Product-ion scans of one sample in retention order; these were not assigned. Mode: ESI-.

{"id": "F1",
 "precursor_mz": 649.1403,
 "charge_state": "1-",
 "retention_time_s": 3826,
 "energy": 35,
 "mz_values": [300.327,585.196,604.227,605.351,607.199,608.385,615.780,632.536,633.409],
 "intensity_values": [5,5,13,6,100,6,4,5,19]}

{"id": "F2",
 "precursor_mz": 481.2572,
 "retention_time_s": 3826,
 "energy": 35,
 "mz_values": [153.013,245.072,253.320,435.298,437.350],
 "intensity_values": [14,100,18,5,5]}

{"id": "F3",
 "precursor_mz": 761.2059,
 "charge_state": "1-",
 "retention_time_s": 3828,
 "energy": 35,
 "mz_values": [409.274,427.213,469.243,509.134,571.048,573.143,615.132,617.182,655.224,717.208],
 "intensity_values": [16,63,20,14,73,81,100,44,29,23]}

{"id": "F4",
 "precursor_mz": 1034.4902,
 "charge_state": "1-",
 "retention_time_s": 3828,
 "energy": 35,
 "mz_values": [308.125,309.239,473.122,726.342,837.400,906.293,973.404,999.183,1016.443,1017.262],
 "intensity_values": [73,25,36,26,20,33,100,33,14,86]}

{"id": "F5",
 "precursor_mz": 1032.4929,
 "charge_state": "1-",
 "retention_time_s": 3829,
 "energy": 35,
 "mz_values": [306.005,723.394,759.435,898.480,903.710,934.005,970.536,988.174,996.339,1014.341],
 "intensity_values": [84,11,15,7,24,11,50,16,26,100]}

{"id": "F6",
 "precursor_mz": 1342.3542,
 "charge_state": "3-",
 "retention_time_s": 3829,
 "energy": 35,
 "mz_values": [480.159,789.718,886.467,991.220,1312.762,1315.370,1322.997,1326.746,1753.377],
 "intensity_values": [28,47,30,25,99,59,56,100,36]}

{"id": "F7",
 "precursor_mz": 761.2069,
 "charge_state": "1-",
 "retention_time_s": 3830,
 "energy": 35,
 "mz_values": [409.152,427.277,469.237,509.161,571.107,573.267,615.089,617.144,655.125,717.205],
 "intensity_values": [13,49,12,14,78,76,100,41,27,27]}

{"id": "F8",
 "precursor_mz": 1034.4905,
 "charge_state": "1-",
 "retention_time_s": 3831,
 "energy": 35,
 "mz_values": [308.064,308.933,472.848,675.652,905.953,906.654,955.314,973.278,999.338,1017.260],
 "intensity_values": [62,16,10,13,15,16,15,44,41,100]}

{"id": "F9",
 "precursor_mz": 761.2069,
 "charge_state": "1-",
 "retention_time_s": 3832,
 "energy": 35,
 "mz_values": [427.381,428.312,571.093,572.182,573.312,574.388,615.322,616.274,618.095,718.228],
 "intensity_values": [42,30,22,57,47,77,26,100,22,38]}

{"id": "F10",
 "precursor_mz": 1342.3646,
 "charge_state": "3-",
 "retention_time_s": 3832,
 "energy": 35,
 "mz_values": [1177.235,1215.754,1225.008,1302.417,1307.195,1315.310,1317.381,1319.921,1321.196,1985.013],
 "intensity_values": [12,21,12,31,16,46,30,28,100,10]}

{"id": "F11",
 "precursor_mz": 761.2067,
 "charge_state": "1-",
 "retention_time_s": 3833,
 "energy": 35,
 "mz_values": [409.152,427.335,469.221,509.230,571.244,573.167,615.153,617.140,655.167,717.079],
 "intensity_values": [14,50,10,11,61,56,100,31,24,21]}

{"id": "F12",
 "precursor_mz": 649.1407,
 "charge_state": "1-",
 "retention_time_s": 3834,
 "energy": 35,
 "mz_values": [605.170],
 "intensity_values": [100]}

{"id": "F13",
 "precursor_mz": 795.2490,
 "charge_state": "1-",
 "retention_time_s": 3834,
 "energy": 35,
 "mz_values": [730.905,751.377],
 "intensity_values": [4,100]}

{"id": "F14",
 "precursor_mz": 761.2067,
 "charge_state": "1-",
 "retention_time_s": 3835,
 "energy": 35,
 "mz_values": [427.166,428.313,571.122,572.244,573.242,574.178,615.131,616.159,618.127,717.882],
 "intensity_values": [38,32,31,74,31,73,38,100,37,38]}

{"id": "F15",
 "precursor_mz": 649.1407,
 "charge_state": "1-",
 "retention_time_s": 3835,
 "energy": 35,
 "mz_values": [485.212,606.238,617.966,628.143,631.168,631.865],
 "intensity_values": [5,100,5,5,6,5]}

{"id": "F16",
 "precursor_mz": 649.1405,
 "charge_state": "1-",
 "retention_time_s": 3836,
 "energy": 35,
 "mz_values": [603.384,604.646,605.300],
 "intensity_values": [4,7,100]}

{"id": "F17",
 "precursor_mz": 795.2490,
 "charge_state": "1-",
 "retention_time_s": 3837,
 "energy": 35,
 "mz_values": [751.176],
 "intensity_values": [100]}

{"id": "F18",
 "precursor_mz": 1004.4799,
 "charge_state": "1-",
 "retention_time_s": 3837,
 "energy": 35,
 "mz_values": [290.134,306.023,307.920,942.393,986.159],
 "intensity_values": [8,12,100,12,26]}

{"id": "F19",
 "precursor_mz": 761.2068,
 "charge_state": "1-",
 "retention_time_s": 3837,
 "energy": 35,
 "mz_values": [427.132,428.255,571.010,572.113,574.223,615.235,616.191,618.252,656.240,718.155],
 "intensity_values": [34,35,25,78,66,46,100,47,27,29]}

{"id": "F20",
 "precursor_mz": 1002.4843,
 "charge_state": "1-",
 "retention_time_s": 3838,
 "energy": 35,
 "mz_values": [306.155,940.378,966.050,984.076],
 "intensity_values": [100,16,8,24]}

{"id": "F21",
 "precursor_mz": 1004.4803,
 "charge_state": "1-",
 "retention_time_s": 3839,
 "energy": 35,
 "mz_values": [290.112,306.188,307.186,308.099,942.354,985.746,986.460],
 "intensity_values": [9,9,10,100,10,12,19]}

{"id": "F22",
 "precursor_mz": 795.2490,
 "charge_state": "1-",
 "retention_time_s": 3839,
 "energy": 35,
 "mz_values": [730.884,751.202],
 "intensity_values": [4,100]}

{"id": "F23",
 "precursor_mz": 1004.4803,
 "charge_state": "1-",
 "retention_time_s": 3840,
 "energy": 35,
 "mz_values": [308.049,309.009,478.415,587.225,643.929,917.255,943.487,960.970,986.159,987.261],
 "intensity_values": [100,26,5,8,5,11,30,4,13,56]}

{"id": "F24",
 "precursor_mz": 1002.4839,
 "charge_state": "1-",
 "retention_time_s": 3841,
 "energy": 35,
 "mz_values": [306.150,940.561,984.397],
 "intensity_values": [100,9,14]}

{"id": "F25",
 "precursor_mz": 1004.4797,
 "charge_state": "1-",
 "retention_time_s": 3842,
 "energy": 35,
 "mz_values": [306.149,308.126,942.419,985.824,986.470],
 "intensity_values": [19,100,9,5,5]}

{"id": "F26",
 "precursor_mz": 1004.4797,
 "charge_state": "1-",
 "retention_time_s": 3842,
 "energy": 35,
 "mz_values": [290.230,308.072,309.175,917.503,925.619,943.355,960.991,986.148,987.245,997.378],
 "intensity_values": [9,100,22,14,5,15,7,8,32,5]}

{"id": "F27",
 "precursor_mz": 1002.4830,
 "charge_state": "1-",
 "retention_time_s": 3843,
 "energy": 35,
 "mz_values": [306.038,940.506,984.297],
 "intensity_values": [100,7,37]}

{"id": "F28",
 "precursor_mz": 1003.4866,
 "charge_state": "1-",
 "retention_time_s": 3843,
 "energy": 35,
 "mz_values": [306.120,307.149,502.442,874.377,916.996,928.192,941.454,959.329,985.426],
 "intensity_values": [100,33,5,6,5,5,22,12,31]}

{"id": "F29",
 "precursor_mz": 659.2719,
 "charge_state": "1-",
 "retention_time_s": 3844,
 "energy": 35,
 "mz_values": [244.174,261.125,315.124,451.181,582.768,583.381,615.304,627.215],
 "intensity_values": [5,10,6,6,11,100,6,76]}

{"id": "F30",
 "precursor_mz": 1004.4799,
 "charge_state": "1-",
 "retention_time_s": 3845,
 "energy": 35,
 "mz_values": [308.122,309.180,917.031,943.415,985.832,986.668,987.334],
 "intensity_values": [100,26,8,14,11,8,19]}

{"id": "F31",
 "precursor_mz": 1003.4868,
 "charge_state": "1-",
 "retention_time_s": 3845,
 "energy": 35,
 "mz_values": [288.030,306.197,307.127,605.270,614.245,786.497,939.408,941.344,957.326,985.230],
 "intensity_values": [5,100,33,6,8,9,22,24,5,29]}

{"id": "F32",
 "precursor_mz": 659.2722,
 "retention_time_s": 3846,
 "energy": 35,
 "mz_values": [259.208,261.084,451.178,583.300,615.315,627.212,637.237],
 "intensity_values": [5,8,13,100,6,56,6]}

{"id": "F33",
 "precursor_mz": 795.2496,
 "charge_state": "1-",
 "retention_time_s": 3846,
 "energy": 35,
 "mz_values": [740.615,750.694,752.136,774.087],
 "intensity_values": [4,4,100,5]}

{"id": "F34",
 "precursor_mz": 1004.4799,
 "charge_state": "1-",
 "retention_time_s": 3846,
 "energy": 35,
 "mz_values": [308.042,309.162,310.165,800.829,859.339,862.089,962.180,966.253,985.805,988.245],
 "intensity_values": [82,97,12,23,13,14,17,14,27,100]}

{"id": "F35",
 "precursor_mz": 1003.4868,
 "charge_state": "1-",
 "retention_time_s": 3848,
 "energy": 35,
 "mz_values": [306.204,307.151,611.465,785.649,815.155,835.913,928.852,985.135],
 "intensity_values": [100,30,7,7,5,6,4,16]}

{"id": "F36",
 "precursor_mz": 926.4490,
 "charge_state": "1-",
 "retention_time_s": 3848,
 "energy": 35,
 "mz_values": [310.296,327.212,545.266,563.260,589.362,795.509,821.468,839.321,882.516,908.292],
 "intensity_values": [11,48,15,9,9,9,73,100,18,92]}

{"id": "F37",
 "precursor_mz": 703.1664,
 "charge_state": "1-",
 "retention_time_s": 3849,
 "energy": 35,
 "mz_values": [451.188,617.075,659.092],
 "intensity_values": [8,7,100]}

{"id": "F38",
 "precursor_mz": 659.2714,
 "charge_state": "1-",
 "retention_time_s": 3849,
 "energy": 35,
 "mz_values": [244.138,259.257,261.180,451.215,583.213,595.377,613.129,615.357,627.187,641.449],
 "intensity_values": [5,5,5,41,100,5,7,18,57,6]}

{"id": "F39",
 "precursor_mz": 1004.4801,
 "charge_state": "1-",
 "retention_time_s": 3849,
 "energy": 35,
 "mz_values": [308.250,309.205,310.148,311.317,918.807,932.145,944.452,962.555,985.955,988.121],
 "intensity_values": [100,32,13,27,12,15,45,15,100,46]}

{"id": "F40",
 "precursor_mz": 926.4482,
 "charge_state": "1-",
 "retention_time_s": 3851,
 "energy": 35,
 "mz_values": [327.217,545.313,563.263,795.339,821.492,838.852,839.487,882.456,907.571,908.356],
 "intensity_values": [56,20,13,13,66,32,100,21,16,92]}

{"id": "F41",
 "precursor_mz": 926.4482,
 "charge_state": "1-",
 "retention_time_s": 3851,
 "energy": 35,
 "mz_values": [310.205,327.234,328.310,545.236,822.397,839.704,840.466,883.288,908.623,909.344],
 "intensity_values": [13,34,18,13,65,22,100,38,12,77]}

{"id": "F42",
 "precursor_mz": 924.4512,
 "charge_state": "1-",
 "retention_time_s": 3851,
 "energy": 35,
 "mz_values": [308.145,325.249,543.221,561.224,793.468,819.354,837.418,863.426,880.350,906.372],
 "intensity_values": [7,43,20,11,15,63,100,8,27,82]}

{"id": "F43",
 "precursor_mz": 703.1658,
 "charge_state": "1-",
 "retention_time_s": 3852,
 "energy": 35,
 "mz_values": [451.168,617.099,659.042],
 "intensity_values": [6,7,100]}

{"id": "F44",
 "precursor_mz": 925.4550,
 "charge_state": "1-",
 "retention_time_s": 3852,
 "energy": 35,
 "mz_values": [325.262,326.289,544.367,819.605,820.434,837.368,838.412,881.343,906.724,907.495],
 "intensity_values": [30,14,16,21,47,19,100,23,24,76]}

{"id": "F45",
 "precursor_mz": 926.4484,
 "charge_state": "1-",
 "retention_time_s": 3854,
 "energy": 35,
 "mz_values": [327.203,545.307,563.282,820.704,821.416,838.633,839.403,882.542,907.517,908.350],
 "intensity_values": [46,23,15,13,66,18,100,28,14,84]}

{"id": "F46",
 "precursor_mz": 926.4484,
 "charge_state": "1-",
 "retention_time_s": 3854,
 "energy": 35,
 "mz_values": [327.215,328.326,546.350,821.367,822.418,839.413,840.430,883.365,908.469,909.429],
 "intensity_values": [38,15,14,19,63,31,100,20,28,72]}

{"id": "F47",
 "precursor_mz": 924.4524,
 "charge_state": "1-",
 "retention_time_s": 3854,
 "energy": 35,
 "mz_values": [308.177,325.219,543.244,561.331,793.416,819.398,837.362,863.373,880.373,906.304],
 "intensity_values": [9,45,19,11,13,65,100,10,24,86]}

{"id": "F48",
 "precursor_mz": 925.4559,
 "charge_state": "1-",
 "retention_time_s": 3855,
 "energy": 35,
 "mz_values": [325.240,326.268,544.366,819.283,820.428,837.337,838.391,881.460,906.401,907.364],
 "intensity_values": [31,15,16,30,62,41,100,23,29,72]}

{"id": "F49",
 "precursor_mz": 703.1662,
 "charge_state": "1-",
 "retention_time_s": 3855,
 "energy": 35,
 "mz_values": [451.228,617.160,659.094],
 "intensity_values": [8,8,100]}

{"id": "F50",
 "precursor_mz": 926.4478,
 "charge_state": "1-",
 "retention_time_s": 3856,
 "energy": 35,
 "mz_values": [327.234,328.270,546.333,821.373,822.515,839.649,840.501,883.462,908.396,909.374],
 "intensity_values": [47,17,14,25,72,54,99,28,26,100]}

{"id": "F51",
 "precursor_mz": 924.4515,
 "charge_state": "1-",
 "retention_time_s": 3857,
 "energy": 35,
 "mz_values": [307.107,308.283,325.179,543.293,561.350,793.458,819.321,837.337,880.470,906.323],
 "intensity_values": [7,7,42,15,11,9,55,100,22,77]}

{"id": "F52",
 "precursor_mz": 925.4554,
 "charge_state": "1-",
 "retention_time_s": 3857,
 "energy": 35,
 "mz_values": [325.206,326.253,819.311,820.428,837.337,838.406,880.435,881.392,906.583,907.374],
 "intensity_values": [43,14,18,60,35,100,15,23,34,81]}

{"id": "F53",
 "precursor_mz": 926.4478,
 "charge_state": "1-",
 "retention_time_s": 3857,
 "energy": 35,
 "mz_values": [327.113,328.332,797.311,822.425,823.388,840.608,841.475,867.433,884.563,910.329],
 "intensity_values": [28,16,14,14,55,26,100,9,27,82]}

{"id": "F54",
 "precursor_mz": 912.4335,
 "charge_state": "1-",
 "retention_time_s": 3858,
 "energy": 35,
 "mz_values": [460.269,478.303,797.322,825.394,868.536],
 "intensity_values": [12,7,100,9,8]}

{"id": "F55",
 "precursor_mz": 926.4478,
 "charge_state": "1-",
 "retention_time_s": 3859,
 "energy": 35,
 "mz_values": [327.196,328.192,547.282,822.543,823.411,840.566,841.374,884.424,909.738,910.368],
 "intensity_values": [23,19,10,14,51,22,100,27,16,71]}

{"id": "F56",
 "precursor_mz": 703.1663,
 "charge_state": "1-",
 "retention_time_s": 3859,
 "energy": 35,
 "mz_values": [451.504,617.281,618.154,659.008,660.082],
 "intensity_values": [5,5,6,41,100]}

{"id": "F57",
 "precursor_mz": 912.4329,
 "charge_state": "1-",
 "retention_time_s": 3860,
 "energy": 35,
 "mz_values": [460.267,478.300,710.274,797.294,825.412,868.351],
 "intensity_values": [10,5,5,100,7,12]}

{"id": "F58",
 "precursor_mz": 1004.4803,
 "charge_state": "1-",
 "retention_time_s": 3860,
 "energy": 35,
 "mz_values": [308.199,309.186,310.005,793.657,800.311,902.883,962.640,984.406,985.924,988.156],
 "intensity_values": [100,56,13,5,4,6,6,10,13,6]}

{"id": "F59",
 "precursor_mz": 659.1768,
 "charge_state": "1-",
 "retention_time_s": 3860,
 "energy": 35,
 "mz_values": [391.269,451.196,495.200,513.062,555.121,583.340,615.213,627.264,641.571],
 "intensity_values": [5,100,8,6,4,8,31,13,5]}

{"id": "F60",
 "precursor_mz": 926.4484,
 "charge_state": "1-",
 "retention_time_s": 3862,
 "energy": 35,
 "mz_values": [327.228,328.178,797.484,822.691,823.500,840.660,841.459,867.404,884.434,910.364],
 "intensity_values": [27,20,16,13,63,30,100,13,28,100]}

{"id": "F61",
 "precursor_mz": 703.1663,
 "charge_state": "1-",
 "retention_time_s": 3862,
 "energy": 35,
 "mz_values": [451.259,616.388,618.151,659.057,660.070],
 "intensity_values": [4,4,7,64,100]}

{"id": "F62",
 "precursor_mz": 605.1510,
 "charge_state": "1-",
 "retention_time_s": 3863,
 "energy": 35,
 "mz_values": [269.084,311.056,443.185,473.125,545.275,563.188],
 "intensity_values": [100,5,4,29,38,66]}

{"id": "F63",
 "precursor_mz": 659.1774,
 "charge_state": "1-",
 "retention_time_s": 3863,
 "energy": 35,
 "mz_values": [391.205,451.160,513.082,555.021,583.184,615.283,627.311],
 "intensity_values": [5,100,8,5,5,37,7]}

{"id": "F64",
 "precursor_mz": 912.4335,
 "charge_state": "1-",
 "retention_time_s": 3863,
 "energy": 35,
 "mz_values": [460.358,685.359,797.362,825.460,868.446],
 "intensity_values": [12,4,100,13,15]}

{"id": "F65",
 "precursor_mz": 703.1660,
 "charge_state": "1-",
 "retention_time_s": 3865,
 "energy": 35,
 "mz_values": [451.115,452.119,618.148,659.084,660.154],
 "intensity_values": [4,5,6,61,100]}

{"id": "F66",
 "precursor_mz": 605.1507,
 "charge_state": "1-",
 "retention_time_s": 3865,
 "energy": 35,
 "mz_values": [269.132,311.087,443.084,473.130,545.204,563.162],
 "intensity_values": [100,5,5,33,35,70]}

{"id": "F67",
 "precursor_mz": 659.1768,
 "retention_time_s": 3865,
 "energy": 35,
 "mz_values": [391.206,451.216,495.236,513.179,555.334,615.239,627.243],
 "intensity_values": [4,100,6,6,5,37,10]}

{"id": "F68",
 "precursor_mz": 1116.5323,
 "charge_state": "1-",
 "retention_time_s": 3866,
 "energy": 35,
 "mz_values": [327.315,707.359,985.532,1010.659,1011.517,1028.374,1029.526,1055.404,1072.527,1098.521],
 "intensity_values": [11,13,13,14,60,17,100,12,21,71]}

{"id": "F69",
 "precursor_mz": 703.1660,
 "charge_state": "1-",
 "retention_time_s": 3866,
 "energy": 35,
 "mz_values": [660.000,661.215],
 "intensity_values": [13,100]}

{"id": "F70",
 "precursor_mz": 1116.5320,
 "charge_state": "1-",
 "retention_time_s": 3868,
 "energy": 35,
 "mz_values": [707.321,751.129,985.474,1010.337,1011.461,1028.150,1029.392,1072.402,1097.380,1098.388],
 "intensity_values": [11,9,13,10,77,25,95,34,15,100]}

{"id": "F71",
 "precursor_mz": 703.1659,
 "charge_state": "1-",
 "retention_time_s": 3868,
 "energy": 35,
 "mz_values": [659.904,661.145],
 "intensity_values": [4,100]}

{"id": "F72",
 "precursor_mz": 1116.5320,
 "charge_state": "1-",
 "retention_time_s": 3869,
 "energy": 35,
 "mz_values": [707.342,1011.323,1012.334,1029.377,1030.407,1056.564,1072.771,1073.492,1098.618,1099.451],
 "intensity_values": [15,31,76,50,92,15,13,22,61,100]}

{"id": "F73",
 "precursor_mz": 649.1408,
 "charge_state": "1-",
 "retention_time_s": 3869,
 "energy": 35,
 "mz_values": [578.223,583.150,588.645,595.284,603.813,604.435,606.078,630.175,631.503],
 "intensity_values": [4,6,6,5,13,8,100,5,4]}

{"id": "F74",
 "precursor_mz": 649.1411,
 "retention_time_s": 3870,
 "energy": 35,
 "mz_values": [605.140,605.976,630.179,631.256],
 "intensity_values": [100,5,6,8]}

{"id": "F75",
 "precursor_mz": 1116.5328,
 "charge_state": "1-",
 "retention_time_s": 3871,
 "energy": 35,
 "mz_values": [327.213,707.293,985.567,1011.455,1028.263,1029.493,1055.451,1072.478,1097.764,1098.413],
 "intensity_values": [8,13,14,63,16,100,9,24,28,76]}

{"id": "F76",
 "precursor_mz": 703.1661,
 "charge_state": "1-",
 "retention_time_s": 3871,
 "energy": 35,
 "mz_values": [660.417,661.237],
 "intensity_values": [13,100]}

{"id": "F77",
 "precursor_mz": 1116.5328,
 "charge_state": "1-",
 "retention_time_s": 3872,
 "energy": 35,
 "mz_values": [327.220,708.298,986.567,1011.415,1012.351,1029.382,1030.516,1073.529,1098.829,1099.451],
 "intensity_values": [9,23,12,10,72,20,100,25,32,97]}

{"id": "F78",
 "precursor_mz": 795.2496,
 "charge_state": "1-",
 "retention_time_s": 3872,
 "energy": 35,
 "mz_values": [387.344,664.864,731.034,731.905,735.448,749.284,750.815,751.415,768.579,772.610],
 "intensity_values": [15,17,100,16,18,28,50,82,15,20]}

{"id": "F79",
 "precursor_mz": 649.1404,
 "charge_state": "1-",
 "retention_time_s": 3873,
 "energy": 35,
 "mz_values": [605.143],
 "intensity_values": [100]}

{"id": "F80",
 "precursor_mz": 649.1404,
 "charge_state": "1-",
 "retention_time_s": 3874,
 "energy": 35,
 "mz_values": [514.350,604.742,605.717,606.329,629.336],
 "intensity_values": [4,13,20,100,12]}

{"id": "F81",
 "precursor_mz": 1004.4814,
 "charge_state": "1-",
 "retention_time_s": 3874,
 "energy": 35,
 "mz_values": [290.211,308.105,428.366,928.654,942.579,986.280],
 "intensity_values": [8,100,4,7,7,17]}

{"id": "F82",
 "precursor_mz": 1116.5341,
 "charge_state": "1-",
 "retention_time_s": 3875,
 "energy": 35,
 "mz_values": [708.369,986.342,1011.450,1012.486,1029.649,1030.559,1056.485,1073.461,1098.586,1099.476],
 "intensity_values": [18,13,20,80,31,100,9,40,17,96]}

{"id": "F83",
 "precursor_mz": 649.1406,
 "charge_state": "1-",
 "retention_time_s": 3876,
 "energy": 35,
 "mz_values": [605.211],
 "intensity_values": [100]}

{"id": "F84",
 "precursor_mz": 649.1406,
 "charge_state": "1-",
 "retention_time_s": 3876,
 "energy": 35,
 "mz_values": [577.711,605.303,606.216,631.555],
 "intensity_values": [5,82,100,4]}

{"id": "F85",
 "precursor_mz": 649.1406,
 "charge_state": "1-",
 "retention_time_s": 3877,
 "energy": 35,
 "mz_values": [563.311,565.224,605.317,607.085,608.448,621.051,628.865,632.167,633.337],
 "intensity_values": [4,4,9,100,4,9,8,5,6]}

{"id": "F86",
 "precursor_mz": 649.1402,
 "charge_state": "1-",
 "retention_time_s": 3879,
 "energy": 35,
 "mz_values": [507.380,547.089,571.581,575.330,591.386,606.382,607.212,629.994,633.130,636.217],
 "intensity_values": [7,7,6,5,8,16,100,5,23,11]}

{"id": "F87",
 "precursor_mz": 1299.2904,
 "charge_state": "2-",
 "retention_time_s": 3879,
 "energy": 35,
 "mz_values": [473.463,503.422,523.380,545.277,604.967,605.570,639.235,645.806,648.844,1254.431],
 "intensity_values": [9,9,13,7,100,26,8,12,8,30]}

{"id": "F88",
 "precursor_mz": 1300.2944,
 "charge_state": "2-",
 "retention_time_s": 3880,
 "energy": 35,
 "mz_values": [605.174,648.672,1210.706],
 "intensity_values": [100,7,6]}

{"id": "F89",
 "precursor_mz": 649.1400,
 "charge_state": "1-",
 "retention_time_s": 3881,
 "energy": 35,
 "mz_values": [241.235,315.278,563.947,570.316,605.183,606.588,607.315,631.053,633.030,641.866],
 "intensity_values": [27,37,19,22,38,34,100,15,74,27]}

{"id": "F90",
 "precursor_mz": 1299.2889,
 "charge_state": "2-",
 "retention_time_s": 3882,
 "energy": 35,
 "mz_values": [698.528,1024.597,1093.010,1115.341,1244.140,1245.713,1299.288],
 "intensity_values": [35,33,28,84,100,35,28]}

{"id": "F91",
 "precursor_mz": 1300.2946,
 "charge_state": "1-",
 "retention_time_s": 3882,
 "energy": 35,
 "mz_values": [605.208,606.479,850.284,929.705,1027.372,1076.465,1091.265,1119.339,1254.282,1281.060],
 "intensity_values": [100,17,51,41,45,25,14,31,16,24]}

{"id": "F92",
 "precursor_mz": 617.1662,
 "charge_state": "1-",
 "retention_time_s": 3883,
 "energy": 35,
 "mz_values": [409.110,453.138,573.243],
 "intensity_values": [100,16,57]}

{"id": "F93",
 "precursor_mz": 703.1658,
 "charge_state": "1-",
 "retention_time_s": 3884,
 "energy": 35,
 "mz_values": [451.136,659.161],
 "intensity_values": [6,100]}

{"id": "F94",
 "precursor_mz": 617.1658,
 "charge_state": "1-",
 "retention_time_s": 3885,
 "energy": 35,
 "mz_values": [211.087,409.178,453.304,573.180],
 "intensity_values": [6,100,15,52]}

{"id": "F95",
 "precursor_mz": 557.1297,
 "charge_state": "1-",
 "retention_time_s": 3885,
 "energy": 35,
 "mz_values": [513.190],
 "intensity_values": [100]}

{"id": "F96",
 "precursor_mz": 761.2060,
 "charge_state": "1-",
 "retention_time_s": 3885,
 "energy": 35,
 "mz_values": [409.340,427.305,473.217,571.153,573.267,615.170,617.139,655.313,717.103,743.297],
 "intensity_values": [16,42,12,63,48,100,31,12,14,16]}

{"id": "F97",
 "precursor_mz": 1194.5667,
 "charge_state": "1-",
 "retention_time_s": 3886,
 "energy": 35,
 "mz_values": [748.295,867.261,1065.380,1066.583,1080.748,1132.228,1132.915,1162.590,1176.453,1194.564],
 "intensity_values": [29,20,18,18,17,63,15,33,100,55]}

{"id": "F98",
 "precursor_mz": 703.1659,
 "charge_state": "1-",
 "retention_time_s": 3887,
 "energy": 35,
 "mz_values": [451.156,659.052],
 "intensity_values": [8,100]}

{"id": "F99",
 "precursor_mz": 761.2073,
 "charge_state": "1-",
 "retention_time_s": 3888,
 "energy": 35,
 "mz_values": [409.152,427.196,469.193,473.355,571.201,573.233,615.255,617.162,655.275,717.130],
 "intensity_values": [12,56,11,16,72,63,100,34,24,17]}

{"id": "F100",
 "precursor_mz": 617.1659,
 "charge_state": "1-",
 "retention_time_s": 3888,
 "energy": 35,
 "mz_values": [211.201,289.142,409.183,453.100,471.303,573.262],
 "intensity_values": [7,6,100,13,5,55]}

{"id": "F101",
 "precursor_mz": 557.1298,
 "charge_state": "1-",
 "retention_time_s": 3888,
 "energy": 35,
 "mz_values": [513.168],
 "intensity_values": [100]}

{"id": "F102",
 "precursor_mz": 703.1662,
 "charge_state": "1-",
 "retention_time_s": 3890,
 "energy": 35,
 "mz_values": [451.244,615.194,659.049],
 "intensity_values": [9,4,100]}

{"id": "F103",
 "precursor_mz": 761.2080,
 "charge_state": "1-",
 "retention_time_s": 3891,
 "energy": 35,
 "mz_values": [409.304,427.263,469.239,509.120,571.108,573.166,615.218,617.108,655.233,717.094],
 "intensity_values": [10,41,9,10,52,53,100,29,19,18]}

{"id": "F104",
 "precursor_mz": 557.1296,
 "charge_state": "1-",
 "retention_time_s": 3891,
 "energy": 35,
 "mz_values": [471.226,513.200,539.329],
 "intensity_values": [5,100,5]}

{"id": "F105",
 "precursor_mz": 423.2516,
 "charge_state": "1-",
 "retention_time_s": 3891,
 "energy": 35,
 "mz_values": [255.299],
 "intensity_values": [100]}

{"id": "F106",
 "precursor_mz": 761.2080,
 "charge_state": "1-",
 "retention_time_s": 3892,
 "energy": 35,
 "mz_values": [427.037,428.111,571.492,572.269,574.237,615.406,616.251,617.170,618.156,656.218],
 "intensity_values": [24,34,42,48,43,30,100,25,28,29]}

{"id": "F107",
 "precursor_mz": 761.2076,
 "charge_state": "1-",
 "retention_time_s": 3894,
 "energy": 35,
 "mz_values": [428.234,571.365,572.187,573.224,574.273,615.063,616.227,618.148,655.982,717.981],
 "intensity_values": [36,37,42,34,80,27,100,41,27,34]}

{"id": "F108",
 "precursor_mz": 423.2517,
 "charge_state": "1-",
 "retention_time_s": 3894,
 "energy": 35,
 "mz_values": [255.296],
 "intensity_values": [100]}

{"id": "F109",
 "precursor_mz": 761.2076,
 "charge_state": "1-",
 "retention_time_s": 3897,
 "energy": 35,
 "mz_values": [427.157,428.109,571.211,572.162,574.205,615.287,616.199,618.062,621.445,656.308],
 "intensity_values": [16,31,25,51,41,30,100,33,14,26]}

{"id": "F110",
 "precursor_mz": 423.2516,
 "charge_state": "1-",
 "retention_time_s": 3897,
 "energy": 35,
 "mz_values": [255.251],
 "intensity_values": [100]}

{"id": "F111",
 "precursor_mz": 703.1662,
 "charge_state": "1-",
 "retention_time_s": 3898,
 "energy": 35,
 "mz_values": [452.129,657.735,659.415,660.101,685.999],
 "intensity_values": [5,5,27,100,6]}

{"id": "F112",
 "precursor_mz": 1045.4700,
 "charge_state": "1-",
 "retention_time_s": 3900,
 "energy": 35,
 "mz_values": [563.269,652.586,727.437,775.509,959.339,980.942,987.148,1001.649,1027.035],
 "intensity_values": [29,32,48,100,53,84,31,41,27]}

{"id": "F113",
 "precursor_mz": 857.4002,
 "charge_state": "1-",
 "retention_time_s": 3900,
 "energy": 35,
 "mz_values": [362.355,577.135,671.214,724.272,740.292,796.906,802.837,813.163,835.503,839.559],
 "intensity_values": [64,36,27,43,45,30,57,100,70,42]}

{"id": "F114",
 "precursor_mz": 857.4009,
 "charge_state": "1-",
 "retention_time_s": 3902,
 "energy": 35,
 "mz_values": [527.565,647.691,667.657,725.338,765.383,767.611,779.289,811.271,813.316,839.286],
 "intensity_values": [22,33,24,90,31,40,30,39,84,100]}

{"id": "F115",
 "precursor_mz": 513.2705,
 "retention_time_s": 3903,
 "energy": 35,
 "mz_values": [149.087,163.102,191.092,325.240,349.238,425.010,466.993,469.242,493.184,495.189],
 "intensity_values": [11,49,11,22,100,9,16,58,12,13]}

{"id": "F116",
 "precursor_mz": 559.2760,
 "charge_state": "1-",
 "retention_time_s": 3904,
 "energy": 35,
 "mz_values": [513.200,514.447,515.178,541.162],
 "intensity_values": [100,6,13,5]}

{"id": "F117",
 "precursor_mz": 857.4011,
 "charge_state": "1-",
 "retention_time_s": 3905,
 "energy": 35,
 "mz_values": [605.221,725.073,759.421,770.456,772.113,787.677,795.248,803.798,813.433,839.240],
 "intensity_values": [27,32,40,87,23,41,26,27,100,76]}

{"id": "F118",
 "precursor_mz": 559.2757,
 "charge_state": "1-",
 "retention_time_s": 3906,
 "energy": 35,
 "mz_values": [397.198,513.206,515.106,541.172],
 "intensity_values": [10,100,20,4]}

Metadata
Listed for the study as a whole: Petroselinum crispum, blank sample
MS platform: LTQ-FT (Thermo Fisher Scientific)
This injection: cultivar: Paramount; tissue: shoot; organism: Petroselinum crispum
Dataset: LC-MS analysis of parsley
